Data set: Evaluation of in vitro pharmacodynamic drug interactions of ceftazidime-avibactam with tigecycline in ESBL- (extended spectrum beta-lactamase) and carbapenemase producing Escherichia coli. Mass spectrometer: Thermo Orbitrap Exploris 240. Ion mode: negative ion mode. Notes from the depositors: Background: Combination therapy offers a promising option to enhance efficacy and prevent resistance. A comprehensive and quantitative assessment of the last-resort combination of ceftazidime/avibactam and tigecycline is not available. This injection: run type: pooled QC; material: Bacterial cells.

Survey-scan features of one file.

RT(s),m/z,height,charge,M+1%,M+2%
640,170.8335,1.4e5,-,-,-
641,136.8634,5.5e5,-,-,-
642,155.0019,4.4e5,-,-,-
642,179.0383,1.4e5,1,9,-
642,73.0296,3.9e5,-,-,-
642,216.8305,1.1e5,-,-,-
643,136.8634,5.2e5,-,-,-
643,61.0183,1.8e6,-,-,-
646,61.0182,1.9e6,-,-,-
647,194.9060,7.6e5,-,-,-
649,61.0182,1.9e6,-,-,-
649,212.8350,3.3e5,-,-,-
649,106.0412,3.0e5,-,-,-
650,134.8948,5.6e5,-,-,-
650,73.0296,3.7e5,-,-,-
651,61.0182,1.8e6,-,-,-
651,180.9238,4.1e5,-,-,-
652,89.0245,5.2e5,-,-,-
653,132.8680,2.0e6,-,-,-
653,61.0182,1.8e6,-,-,-
655,123.9022,1.4e6,-,-,-
655,410.5642,2.4e5,2,27,-
655,136.8634,5.9e5,-,-,-
655,73.0296,3.5e5,-,-,-
655,158.9393,2.6e5,-,-,-
655,127.8975,2.3e5,-,-,-
656,127.0014,6.5e5,-,-,-
657,245.1145,5.5e5,1,11,-
658,288.1204,4.3e5,1,10,-
658,179.0384,1.4e5,-,-,-
659,61.0182,1.9e6,-,-,-
659,123.9022,1.5e6,-,-,-
659,156.9911,5.3e5,-,-,-
660,83.0252,4.3e5,-,-,-
660,249.0553,4.2e5,1,10,4
660,131.0352,2.5e5,-,-,-
661,160.0826,5.1e5,-,-,-
662,61.0182,1.8e6,-,-,-
665,278.0188,1.7e5,-,-,-
665,60.0174,2.3e6,-,-,-
665,136.8634,6.5e5,-,-,-
667,221.8007,1.3e6,-,-,-
667,172.9581,2.5e5,-,-,-
667,61.0183,1.8e6,-,-,-
668,194.9060,1.0e6,-,-,-
669,136.8919,2.6e5,-,-,-
670,134.8948,9.6e5,-,-,-
670,276.0233,4.4e5,1,3,-
671,73.0296,3.6e5,-,-,-
672,155.0019,5.0e5,-,-,-
672,160.0825,7.9e5,-,-,-
672,132.8680,4.3e5,-,-,-
673,306.0629,1.3e5,-,-,-
675,328.0588,1.0e6,1,11,4
675,653.1395,3.7e5,1,23,-
675,344.0329,3.1e5,-,-,-
675,307.0747,2.9e5,-,-,-
675,272.0890,2.6e5,1,13,-
675,613.1603,1.7e5,1,22,-
676,406.0025,6.1e5,1,11,6
676,106.0412,3.3e5,-,-,-
676,428.0594,3.0e5,1,15,-
676,635.1422,2.2e5,1,22,7
676,675.1211,1.4e5,1,24,-
676,187.0250,1.1e5,-,-,-
676,61.0182,2.0e6,-,-,-
676,245.1145,1.3e6,1,9,-
676,83.0252,5.0e5,-,-,-
676,73.0296,3.8e5,1,5,-
677,179.0383,1.7e5,1,11,-
679,160.0825,7.2e5,-,-,-
679,146.9661,9.0e5,-,-,-
679,169.8774,1.6e5,-,-,-
679,167.8778,1.5e5,-,-,-
680,127.0014,5.5e5,-,-,-
680,114.9364,1.6e5,-,-,-
681,116.9287,8.8e5,-,-,-
681,272.8834,2.6e5,-,-,-
681,61.0182,2.0e6,-,-,-
681,245.0600,1.1e5,-,-,-
681,250.9818,1.0e5,-,-,-
682,208.9348,1.7e5,-,-,-
682,116.9287,8.5e5,-,-,-
682,106.0412,2.6e5,-,-,-
683,61.0182,2.0e6,-,-,-
683,155.0019,5.4e5,-,-,-
684,136.8919,7.1e5,-,-,-
684,231.0237,2.2e5,-,-,-
684,132.9004,1.4e5,-,-,-
685,134.8948,2.3e6,-,-,-
685,123.9022,1.5e6,-,-,-
685,194.9971,1.9e5,-,-,-
686,662.6033,2.1e5,-,-,-
686,406.0025,1.7e5,-,-,-
686,73.5677,1.6e5,-,-,-
686,744.1048,1.5e5,-,-,-
687,61.0182,2.1e6,-,-,-
687,540.0541,2.0e6,1,16,4
687,136.8634,4.9e5,-,-,-
687,116.9287,5.2e5,-,-,-
687,106.0412,2.4e5,-,-,-
688,158.9393,6.0e5,-,-,-
688,306.0405,2.4e5,-,-,-
688,831.1370,1.4e5,-,-,-
688,814.1715,1.2e5,1,24,-
688,138.8603,1.1e5,-,-,-
689,132.8681,1.9e6,-,-,-
689,125.9004,6.0e5,-,-,-
689,165.9604,2.8e5,-,-,-
689,809.1549,2.1e5,1,33,9
689,217.0832,1.5e5,-,-,-
689,735.1103,1.2e5,1,37,-
689,403.5565,2.2e6,2,27,-
689,128.0355,1.1e6,1,5,-
689,250.9882,8.7e5,-,-,-
689,187.9844,8.0e5,-,-,-
689,134.8663,5.7e5,-,-,-
689,106.0696,4.7e5,-,-,-
689,201.9816,4.1e5,-,-,-
689,100.9338,2.3e5,-,-,-
689,173.0448,1.7e5,-,-,-
689,808.1186,1.4e5,1,34,-
690,183.9710,2.2e6,1,4,3
690,245.9714,2.0e6,1,5,3
690,315.0814,9.1e5,1,11,-
690,133.0523,8.6e5,-,-,-
690,150.0595,7.7e5,-,-,-
690,102.0562,7.2e5,1,5,-
690,168.0281,4.5e5,1,7,-
690,73.0296,4.3e5,-,-,-
690,191.0200,3.8e5,1,8,-
690,227.9608,2.7e5,-,-,-
690,184.9711,2.2e5,1,13,17
690,246.9714,2.1e5,1,19,-
690,336.0722,2.0e5,-,-,-
690,205.9950,1.8e5,-,-,-
690,353.0376,1.6e5,-,-,-
690,325.1150,1.6e5,-,-,-
690,152.0599,1.4e5,-,-,-
690,320.0981,8.0e5,1,8,-
690,136.8634,5.0e5,-,-,-
690,136.0438,3.8e5,-,-,-
690,331.0554,2.6e5,1,18,-
690,342.0803,2.5e5,-,-,-
690,228.0492,1.8e5,-,-,-
690,358.0544,1.4e5,-,-,-
690,188.9845,1.4e5,-,-,-
690,147.0432,1.3e5,-,-,-
691,98.0249,4.0e5,-,-,-
691,337.0635,3.1e5,1,13,-
691,179.0384,1.6e5,-,-,-
691,102.0383,1.4e5,-,-,-
692,146.0694,1.0e5,-,-,-
692,245.1145,2.9e5,1,14,-
692,218.9425,1.8e5,-,-,-
693,106.0412,3.7e5,-,-,-
693,181.0509,1.4e5,-,-,-
693,91.0554,1.1e5,-,-,-
694,127.0015,4.0e5,-,-,-
694,163.0403,3.9e5,1,13,-
694,136.8918,8.2e5,-,-,-
694,305.0790,2.4e5,-,-,-
695,165.0195,4.4e5,-,-,-
695,180.9910,1.6e5,-,-,-
695,304.9793,1.5e5,-,-,-
695,123.9023,1.5e6,-,-,-
696,132.0304,5.6e5,1,5,-
696,235.9691,2.2e5,-,-,-
697,221.0215,3.4e5,-,-,-
697,91.0506,2.1e5,-,-,-
697,192.9116,1.7e5,-,-,-
697,295.0767,3.6e5,-,-,-
698,274.1047,1.1e5,-,-,-
699,61.0182,2.0e6,-,-,-
700,106.0412,3.8e5,-,-,-
700,136.8919,7.2e5,-,-,-
700,127.0015,4.1e5,-,-,-
701,195.9061,4.9e5,-,-,-
701,73.0296,4.1e5,-,-,-
701,251.9848,1.7e5,-,-,-
703,231.0988,1.7e6,1,9,1
703,136.8919,7.0e5,-,-,-
703,243.0624,2.1e5,1,10,-
703,227.7938,1.6e5,-,-,-
704,136.8634,3.7e5,-,-,-
704,188.0567,2.3e5,1,8,-
704,357.0038,1.5e5,1,12,-
704,239.0676,1.4e5,-,-,-
704,237.9530,1.3e5,-,-,-
704,132.8680,1.4e6,-,-,-
704,117.9289,1.2e5,-,-,-
706,223.7985,1.2e6,-,-,-
706,116.9287,9.2e5,-,-,-
706,225.7961,6.1e5,-,-,-
706,83.0252,5.4e5,-,-,-
706,127.0016,3.7e5,-,-,-
706,65.0146,2.7e5,-,-,-
706,117.0195,2.4e5,-,-,-
707,61.0182,1.9e6,-,-,-
709,136.8634,3.7e5,-,-,-
